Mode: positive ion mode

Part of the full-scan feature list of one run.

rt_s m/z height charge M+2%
325 520.231 3.6e1 - -
326 111.987 2.1e1 - -
327 114.974 1.2e1 - -
327 158.004 2.4e1 - -
327 100.507 1.1e1 - -
327 102.018 1.0e1 - -
328 491.117 3.5e1 - -
328 115.968 1.6e1 - -
329 141.962 3.2e1 - -
329 685.190 1.4e1 - -
329 100.510 1.1e1 - -
331 145.932 1.2e1 - -
331 117.938 1.0e1 - -
331 143.964 9.1e0 - -
331 186.960 3.5e1 - -
331 745.203 2.8e1 - -
331 772.224 2.4e1 - -
331 111.985 1.9e1 - -
332 139.990 1.1e1 - -
332 186.963 3.5e1 - -
332 491.140 2.2e1 - -
332 755.256 1.3e1 - -
333 159.971 1.5e1 - -
334 715.203 4.3e1 - -
334 158.006 2.2e1 - -
334 171.994 1.3e1 - -
334 117.961 1.0e1 - -
335 102.013 1.0e1 - -
335 145.938 1.5e1 - -
336 128.954 5.2e1 - -
336 159.963 1.8e1 - -
338 130.012 1.3e1 - -
339 141.964 3.9e1 - -
339 115.967 2.1e1 - -
339 241.895 1.4e1 - -
340 128.957 3.9e1 - -
340 145.934 2.2e1 - -
340 319.087 2.8e1 - -
340 130.010 1.4e1 - -
341 859.200 1.5e1 - -
